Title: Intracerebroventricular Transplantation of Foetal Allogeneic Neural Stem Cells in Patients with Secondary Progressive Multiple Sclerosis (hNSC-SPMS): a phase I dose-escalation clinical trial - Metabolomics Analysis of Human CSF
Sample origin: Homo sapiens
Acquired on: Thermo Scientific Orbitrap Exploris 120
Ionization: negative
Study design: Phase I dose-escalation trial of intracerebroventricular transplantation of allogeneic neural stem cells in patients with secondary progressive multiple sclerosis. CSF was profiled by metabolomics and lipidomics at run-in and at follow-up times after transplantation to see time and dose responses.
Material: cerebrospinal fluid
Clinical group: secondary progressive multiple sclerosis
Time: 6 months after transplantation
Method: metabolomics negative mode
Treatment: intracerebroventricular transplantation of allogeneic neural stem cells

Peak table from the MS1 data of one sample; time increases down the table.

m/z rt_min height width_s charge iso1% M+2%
710.9681 0.70 1.6e5 2 - - -
111.0088 0.70 1.2e6 1 - - -
184.0591 0.70 1.2e6 1 - - -
197.0432 0.70 1.0e6 1 - - -
142.9986 0.70 1.0e6 1 - - -
85.0295 0.70 9.7e5 3 - - -
145.0143 0.70 7.9e5 1 - - -
191.0197 0.70 7.3e5 1 - - -
197.0680 0.70 6.8e5 1 - - -
255.0123 0.70 6.6e5 1 - - -
131.0714 0.70 6.3e5 1 - - -
245.0779 0.70 5.4e5 1 - - -
157.0870 0.70 4.5e5 2 - - -
83.0139 0.70 3.7e5 2 - - -
430.0685 0.70 2.5e5 1 - - -
171.1026 0.70 2.3e5 2 - - -
673.0277 0.70 1.9e5 2 - - -
642.9811 0.71 8.1e5 8 - - -
398.9875 0.71 3.7e5 5 - - -
167.0438 0.71 3.3e5 3 - - -
464.9592 0.71 3.3e5 8 - - -
480.9906 0.71 3.2e5 4 - - -
130.9442 0.71 2.9e5 4 - - -
164.0717 0.71 1.4e6 2 - - -
467.0113 0.71 5.6e5 4 - - -
577.0099 0.71 4.1e5 4 - - -
649.0304 0.71 2.8e5 2 - - -
382.9560 0.71 2.7e5 8 - - -
549.0146 0.71 2.4e5 4 - - -
586.9550 0.71 2.0e5 2 - - -
397.9750 0.71 1.7e5 8 - - -
495.0061 0.72 1.2e6 8 1 14 -
91.0221 0.72 1.0e6 6 - - -
591.0250 0.72 1.0e6 8 - - -
75.0088 0.72 9.0e5 6 - - -
682.9744 0.72 5.4e5 6 - - -
264.0159 0.72 5.4e5 7 - - -
788.9379 0.72 4.0e5 6 - - -
100.9336 0.72 3.7e5 3 - - -
221.0020 0.72 3.2e5 4 - - -
451.9833 0.72 3.1e5 7 - - -
740.0030 0.72 2.3e5 8 - - -
754.9942 0.72 2.2e5 3 - - -
544.9636 0.72 2.1e5 3 - - -
518.9674 0.72 9.7e5 7 - - -
647.9717 0.72 8.5e5 6 - - -
778.9922 0.72 5.5e5 7 - - -
246.0747 0.72 5.4e5 2 - - -
550.9458 0.72 5.1e5 6 - - -
316.9843 0.72 4.1e5 7 - - -
370.9925 0.72 3.8e5 4 - - -
624.9320 0.72 3.8e5 6 - - -
854.9096 0.72 3.7e5 6 - - -
672.9707 0.72 3.5e5 7 - - -
288.9895 0.72 3.4e5 2 - - -
764.9767 0.72 3.4e5 4 - - -
497.9633 0.72 2.8e5 6 - - -
658.9759 0.72 2.6e5 5 - - -
628.9654 0.72 2.6e5 5 - - -
860.9949 0.72 2.2e5 7 - - -
672.9917 0.72 2.0e5 4 - - -
592.9538 0.72 1.9e5 6 - - -
238.9682 0.72 1.5e5 2 - - -
638.9473 0.73 1.4e6 6 - - -
232.9656 0.73 1.2e6 9 - - -
720.9503 0.73 1.0e6 7 - - -
659.9522 0.73 9.3e5 6 - - -
618.9509 0.73 9.3e5 6 - - -
844.9639 0.73 9.2e5 6 1 27 -
802.9534 0.73 8.8e5 6 - - -
868.9253 0.73 8.6e5 6 1 31 -
436.9643 0.73 7.6e5 8 - - -
354.9611 0.73 7.4e5 8 - - -
884.9565 0.73 7.4e5 6 1 29 -
600.9710 0.73 7.2e5 8 1 23 -
558.9611 0.73 6.5e5 4 2 37 -
826.9148 0.73 6.0e5 6 - - -
926.9672 0.73 5.4e5 7 - - -
748.9454 0.73 5.1e5 6 - - -
668.9771 0.73 5.0e5 6 2 53 -
640.4583 0.73 4.6e5 2 2 108 -
623.9231 0.73 4.5e5 6 - - -
553.9883 0.73 4.0e5 4 - - -
706.9350 0.73 3.9e5 6 - - -
830.9486 0.73 3.7e5 6 - - -
697.9115 0.73 3.5e5 6 - - -
603.9278 0.73 3.4e5 6 - - -
594.9896 0.73 3.3e5 6 - - -
782.9573 0.73 3.0e5 5 - - -
572.9756 0.73 3.0e5 5 - - -
870.9404 0.73 3.0e5 7 - - -
490.9726 0.73 2.9e5 4 - - -
190.9550 0.73 2.7e5 5 - - -
408.9694 0.73 2.6e5 5 - - -
936.9126 0.73 2.6e5 5 - - -
734.4418 0.73 2.5e5 5 - - -
326.9664 0.73 2.3e5 5 - - -
494.9952 0.73 2.1e5 8 - - -
553.0118 0.73 2.1e5 7 - - -
689.4751 0.73 1.8e5 3 - - -
386.0115 0.73 1.5e5 1 - - -
696.9891 0.73 1.3e6 7 1 20 -
786.9222 0.73 1.2e6 6 - - -
599.9620 0.73 7.6e5 6 - - -
774.9415 0.73 4.7e5 2 - - -
705.9257 0.73 4.5e5 6 - - -
772.9062 0.73 4.1e5 6 - - -
272.9581 0.73 4.1e5 5 - - -
720.9209 0.73 3.5e5 2 - - -
628.4775 0.73 3.3e5 6 2 50 -
562.9256 0.73 3.2e5 5 - - -
779.9150 0.73 2.8e5 2 - - -
820.9167 0.73 2.7e5 4 - - -
585.9652 0.73 2.6e5 4 - - -
479.9783 0.73 2.6e5 7 - - -
758.9086 0.73 2.6e5 5 - - -
512.9867 0.73 2.4e5 5 - - -
635.9913 0.73 2.3e5 6 - - -
621.4696 0.73 2.2e5 1 - - -
572.9589 0.73 2.1e5 6 - - -
494.9488 0.73 2.0e5 8 - - -
740.9794 0.73 1.9e5 3 - - -
452.9954 0.73 1.8e5 2 - - -
672.4349 0.73 1.7e5 6 - - -
504.9519 0.73 1.7e5 3 - - -
138.9989 0.73 1.4e5 9 - - -
671.9332 0.74 7.2e5 6 - - -
591.9471 0.74 6.6e5 6 - - -
700.9540 0.74 6.1e5 6 - - -
662.9086 0.74 5.7e5 7 - - -
510.0251 0.74 5.0e5 8 - - -
884.8991 0.74 3.1e5 6 - - -
894.9010 0.74 2.5e5 6 - - -
525.0168 0.74 2.5e5 4 - - -
732.9027 0.74 2.1e5 2 - - -
596.9372 0.74 2.0e5 3 - - -
640.9356 0.74 1.7e5 2 - - -
626.9672 0.74 1.7e5 2 - - -
599.9339 0.74 1.5e5 2 - - -
314.9687 0.74 1.1e6 8 - - -
545.9727 0.74 1.0e6 6 1 24 -
673.9502 0.74 6.1e5 7 - - -
504.9711 0.74 5.5e5 6 - - -
688.9732 0.74 4.5e5 6 - - -
712.9633 0.74 3.0e5 8 - - -
576.9518 0.74 2.9e5 8 - - -
842.8879 0.74 2.5e5 5 - - -
600.4643 0.74 2.4e5 5 - - -
542.9285 0.74 2.2e5 8 - - -
244.9631 0.74 1.9e5 4 - - -
534.9413 0.74 1.6e5 4 - - -
903.0052 0.74 1.5e5 2 - - -
762.9609 0.74 1.4e6 6 - - -
666.9425 0.74 7.2e5 7 - - -
839.9039 0.74 3.4e5 4 - - -
578.4512 0.74 3.3e5 4 - - -
803.9593 0.74 3.2e5 6 - - -
278.9865 0.74 3.1e5 7 - - -
594.9611 0.74 3.1e5 4 - - -
676.9637 0.74 2.7e5 2 - - -
604.9354 0.74 2.2e5 3 - - -
705.4209 0.74 1.7e5 4 - - -
100.9856 0.75 7.2e5 12 - - -
610.9355 0.75 6.9e5 6 - - -
712.9347 0.75 6.1e5 6 - - -
157.0119 0.75 3.5e5 4 - - -
607.4722 0.75 3.4e5 6 - - -
124.0016 0.75 3.3e5 7 - - -
654.9212 0.75 2.9e5 6 - - -
818.8995 0.75 2.6e5 5 - - -
544.9351 0.75 2.4e5 2 - - -
521.9245 0.75 2.4e5 3 - - -
775.9487 0.75 2.0e5 2 - - -
709.8919 0.75 2.0e5 3 - - -
517.4534 0.75 2.0e5 3 - - -
127.0377 0.75 1.6e5 3 - - -
557.9535 0.75 1.1e6 6 - - -
548.9570 0.75 5.5e5 7 - - -
630.9597 0.75 5.0e5 7 - - -
528.9324 0.75 4.7e5 6 - - -
247.9845 0.75 4.5e5 6 - - -
529.9402 0.75 4.2e5 3 - - -
642.9121 0.75 3.7e5 5 - - -
757.9010 0.75 3.6e5 4 - - -
581.9144 0.75 3.4e5 6 - - -
802.8967 0.75 2.6e5 6 - - -
656.9104 0.75 2.6e5 6 - - -
648.4737 0.75 2.6e5 5 - - -
818.9272 0.75 2.6e5 6 - - -
676.9056 0.75 2.3e5 5 - - -
859.9011 0.75 2.2e5 4 - - -
900.9302 0.75 2.1e5 5 - - -
645.9358 0.75 2.0e5 6 - - -
428.9769 0.75 1.9e5 7 - - -
974.8892 0.75 1.9e5 4 - - -
597.9171 0.75 1.8e5 4 - - -
539.4667 0.75 1.4e5 2 - - -
143.0212 0.76 8.5e5 9 - - -
442.9927 0.76 8.0e5 7 - - -
493.9939 0.76 6.8e5 7 - - -
